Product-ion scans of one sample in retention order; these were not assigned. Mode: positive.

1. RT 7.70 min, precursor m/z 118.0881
117.9292 3
117.9547 5
118.0882 100
118.1139 7

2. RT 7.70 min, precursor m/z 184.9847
97.0670 42
116.9690 52
117.9779 22
143.9593 100
145.9256 21
179.9776 32
183.0103 36

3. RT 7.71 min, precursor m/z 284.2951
88.0798 9
139.1105 7
167.1433 11
209.1171 7
229.0783 13
241.8884 8
243.8885 8
261.8897 5
267.1904 9
284.2974 100

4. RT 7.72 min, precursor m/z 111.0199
100.0120 71
106.0158 100

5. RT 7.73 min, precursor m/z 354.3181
95.0333 10
97.0461 9
111.1284 11
131.0836 7
147.0821 7
166.0499 9
234.9049 8
313.2955 25
314.2933 11
318.2906 8
331.3010 81
332.3018 35
349.3043 7
354.3183 100

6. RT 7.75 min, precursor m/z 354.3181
78.0025 8
95.0123 8
101.0462 12
113.0767 15
147.0824 10
254.8681 11
295.2821 11
313.2866 17
314.2856 9
330.2919 8
331.2994 67
332.2990 15
338.3661 8
354.3170 100

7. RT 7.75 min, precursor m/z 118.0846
115.9634 9
118.0853 100

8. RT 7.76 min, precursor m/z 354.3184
83.0808 6
101.0420 6
111.1183 10
131.0893 7
165.9243 4
251.2742 6
261.2177 5
313.2845 18
314.2942 5
331.2982 54
332.3051 19
333.3000 5
352.1779 4
354.3150 100

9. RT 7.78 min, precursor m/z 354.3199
77.0073 11
113.0730 6
117.0739 8
143.0869 7
147.0820 13
187.0583 5
197.0619 5
295.2711 8
297.2204 6
313.2924 19
331.3017 64
332.3032 12
352.3570 6
354.3158 100

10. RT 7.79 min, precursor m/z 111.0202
91.0077 72
97.0103 82
101.8604 13
111.0207 100

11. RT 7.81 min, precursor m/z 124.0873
108.0450 5
124.0858 100

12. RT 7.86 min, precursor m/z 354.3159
93.0608 20
99.0545 13
111.0724 12
113.0760 13
131.1267 12
143.0876 14
147.0878 19
197.2017 14
204.8670 16
313.2905 40
314.2973 14
331.3074 100
332.3174 41
349.3086 15

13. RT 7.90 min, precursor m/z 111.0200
97.0100 100
100.0104 9

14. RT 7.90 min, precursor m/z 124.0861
96.0332 5
106.0701 3
124.0840 100

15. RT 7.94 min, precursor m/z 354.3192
97.0470 13
99.0659 12
113.0746 22
127.0888 10
147.0870 10
159.1064 15
228.1194 16
295.2741 16
296.2791 13
303.2661 10
313.2842 23
331.2932 48
332.2970 21
354.3151 100

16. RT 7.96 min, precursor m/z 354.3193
95.0156 13
97.0581 15
113.0811 21
121.0700 11
129.0770 11
139.1560 13
285.2585 11
313.2869 36
314.2865 22
315.2996 10
329.2888 12
331.2977 100
332.3218 35
336.3281 11

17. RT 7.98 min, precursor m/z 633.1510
199.9950 11
208.0059 13
223.0598 9
225.0586 11
263.1751 10
297.0900 10
349.9856 10
357.0521 11
357.7339 10
371.1011 11
372.1959 9
448.1244 12
631.3337 10
633.1519 100

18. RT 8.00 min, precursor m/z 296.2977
107.9683 52
213.8910 29
237.2743 45
246.8885 36
259.7252 10
296.2980 100

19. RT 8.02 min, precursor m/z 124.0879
123.0920 11
123.8938 2
124.0218 7
124.0357 17
124.0891 100

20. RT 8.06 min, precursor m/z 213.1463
85.0644 100
134.9315 13
200.9974 58

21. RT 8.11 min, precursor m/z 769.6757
95.0856 8
178.9973 10
180.9828 13
194.9972 16
199.0109 12
212.9709 14
215.9853 8
226.1095 9
252.0223 8
275.2117 10
427.2053 11
465.2906 10
568.7189 10
769.6774 100

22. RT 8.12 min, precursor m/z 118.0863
117.9579 10
118.0836 100
118.1315 17
118.3175 4
118.5648 4

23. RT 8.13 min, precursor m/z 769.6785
80.9484 9
164.9831 14
179.0007 24
180.9881 21
195.0009 10
196.9917 10
206.0118 19
226.1070 13
229.0047 10
265.0698 15
268.0865 11
301.1033 14
683.9879 10
769.6787 100

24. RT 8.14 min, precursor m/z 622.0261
212.9268 46
228.9086 100
229.1434 35
231.1589 44
262.1301 36
267.9391 37
288.9338 43
333.9590 39
349.9624 43
383.9213 38
414.9875 55
476.0034 52
477.7228 35
540.0146 61

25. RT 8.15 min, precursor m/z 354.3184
75.0278 7
99.0633 14
129.0768 9
131.0902 8
147.0888 7
149.1018 7
269.2317 6
295.2839 9
313.2921 23
331.3076 69
332.3032 12
332.3292 11
349.3279 10
354.3210 100

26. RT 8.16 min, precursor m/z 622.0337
171.0062 96
222.9677 71
231.1359 91
267.9319 100
269.9475 81
274.9159 74
289.9705 75
293.1813 68
331.9701 63
351.9933 59
417.3001 58
477.9862 78
483.4231 56
558.0015 74

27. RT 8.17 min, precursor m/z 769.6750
109.0618 60
164.9857 62
180.9867 85
194.9896 63
215.0028 100
223.0514 65
228.9983 80
247.0142 73
322.1208 66
351.0709 70
447.2826 84
602.6194 81
628.9129 80
679.5784 71

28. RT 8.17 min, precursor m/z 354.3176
95.0874 7
99.0636 8
103.0347 7
113.0724 7
121.0646 6
125.1256 6
145.0996 13
163.1241 7
281.0563 6
313.2978 13
314.3006 9
331.3064 100
332.3132 33
333.2812 8

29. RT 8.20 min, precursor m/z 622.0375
171.0036 64
177.0171 65
210.9587 59
225.9918 58
245.9333 55
252.9256 62
267.1332 50
329.9520 77
331.9545 48
349.9531 100
371.9737 61
415.9553 51
620.4413 57
620.5085 51

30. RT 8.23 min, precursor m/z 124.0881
123.0917 12
124.0842 100

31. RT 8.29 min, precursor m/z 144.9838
121.9360 10
121.9664 100
131.9603 18
140.9942 14

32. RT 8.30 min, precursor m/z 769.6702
164.9837 21
178.9998 42
194.9947 12
197.0254 11
221.0358 9
228.9997 27
247.0047 9
253.0375 10
281.0996 10
401.3990 9
541.2784 8
748.5958 13
755.8309 9
769.6737 100

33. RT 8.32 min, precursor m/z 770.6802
113.9692 20
164.9796 20
178.9951 92
196.9534 18
209.0524 18
212.9967 42
223.0196 22
228.9921 20
299.0577 20
431.2804 20
436.2752 23
499.9273 20
742.5362 17
770.6912 100

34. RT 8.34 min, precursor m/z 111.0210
100.0135 100

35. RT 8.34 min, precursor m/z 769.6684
154.9066 12
164.9854 18
178.9994 53
194.9966 23
198.9735 22
213.0045 21
228.1157 10
229.0016 25
250.0771 10
287.8173 11
384.2166 11
435.2829 12
686.7383 11
769.6699 100

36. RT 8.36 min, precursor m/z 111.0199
97.0066 70
98.0083 100

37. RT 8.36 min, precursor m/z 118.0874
100.0799 13
118.0845 100

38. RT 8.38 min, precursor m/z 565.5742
133.0870 19
153.1490 13
282.2794 26
283.2822 26
299.3266 13
309.3407 13
310.3221 44
311.3362 31
322.2419 12
328.3357 13
410.8274 13
549.4105 13
563.3282 12
565.5684 100

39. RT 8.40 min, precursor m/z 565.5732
228.1164 13
281.2952 23
282.2802 90
283.2840 17
299.2684 14
299.3055 24
309.3427 25
310.3118 100
311.3181 46
312.2941 16
327.3378 32
328.3340 17
546.1387 12
563.4221 15

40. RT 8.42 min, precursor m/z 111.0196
88.0026 59
90.0071 68
97.0043 38
97.0763 14
111.0205 100

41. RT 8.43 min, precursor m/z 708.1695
117.0920 8
223.0311 7
284.0590 6
300.0787 7
317.1048 6
345.0042 6
373.1012 5
374.1008 5
431.0628 5
449.1108 5
513.8138 5
539.6876 5
588.5458 6
708.1709 100

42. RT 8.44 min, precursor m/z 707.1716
175.1283 14
355.0786 11
371.0784 13
372.0986 11
373.1002 11
446.1131 12
448.1266 11
449.1096 11
497.2969 12
500.8958 12
510.3052 13
671.4281 11
705.5063 13
707.1727 100

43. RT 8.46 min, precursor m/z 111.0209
83.9970 100

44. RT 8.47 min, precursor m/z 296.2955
100.0542 36
185.0732 37
198.1391 26
254.2846 13
279.2107 23
296.2924 100

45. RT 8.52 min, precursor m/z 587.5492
169.0470 81
207.2166 81
331.1560 53
353.2677 38
406.3130 42
417.7503 53
435.9029 44
447.3992 54
462.7380 88
472.2316 50
505.6812 89
510.2895 73
569.5044 69
585.5629 100

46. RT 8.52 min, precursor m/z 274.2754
272.2529 100

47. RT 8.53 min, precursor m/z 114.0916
112.8638 16
114.0692 15
114.0907 100

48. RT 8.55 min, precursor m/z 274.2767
174.0887 77
216.0898 100
237.2192 63
272.2242 88

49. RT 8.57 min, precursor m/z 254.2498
195.1403 13
212.2346 19
254.2500 100

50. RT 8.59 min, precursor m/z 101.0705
100.0407 17
101.0702 100
101.1419 6

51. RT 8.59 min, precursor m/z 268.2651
111.1198 11
132.0222 16
139.0755 18
158.1502 11
165.0705 14
249.1949 16
252.2354 11
268.2655 100

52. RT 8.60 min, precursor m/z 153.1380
111.0605 16
153.1410 100

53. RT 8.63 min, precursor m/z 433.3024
85.1029 19
97.1008 14
117.0882 15
127.1513 16
178.9484 19
179.0003 57
186.9800 17
195.0002 16
221.2285 14
228.9969 24
247.0143 15
267.0882 14
281.1044 27
433.3071 100

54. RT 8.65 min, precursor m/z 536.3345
107.0844 18
253.0440 46
282.2769 21
283.2829 18
299.3090 26
309.1030 62
310.1056 31
365.1669 72
421.2354 79
462.2641 26
477.2881 100
478.2948 40
518.3094 18
536.3362 19

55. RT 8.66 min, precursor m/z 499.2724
111.1239 17
151.1454 19
226.0487 16
239.2413 12
284.8241 10
333.1556 7
397.3641 10
475.4035 37
476.4018 35
479.4402 10
483.4928 23
499.2692 100

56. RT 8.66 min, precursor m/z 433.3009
111.1212 26
163.9651 29
165.1630 31
179.0015 52
179.1724 19
180.9823 26
201.1060 28
222.0261 20
229.0187 21
279.0869 24
290.1114 21
293.1779 27
373.3491 29
433.2999 100

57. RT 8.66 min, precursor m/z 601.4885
124.0889 33
164.9873 34
165.0118 23
179.0010 67
180.9939 16
194.9935 41
195.9958 17
198.9890 15
210.9852 27
247.0102 29
249.0710 40
281.0944 19
595.9248 22
601.4916 100

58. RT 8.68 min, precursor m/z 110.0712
109.0761 20
109.5857 4
110.0716 100
110.1088 20
110.1593 6
110.4950 7

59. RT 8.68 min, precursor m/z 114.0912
113.0694 11
114.0625 7
114.0888 100
114.1124 12
114.1325 9

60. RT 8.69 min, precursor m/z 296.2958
208.1022 21
235.2292 100
242.9968 88
251.1378 71
279.2677 90

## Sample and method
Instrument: maXis
Sample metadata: method: C18 reverse phase, ESI positive, maXis; run type: blank
Study: Children Saliva
Repository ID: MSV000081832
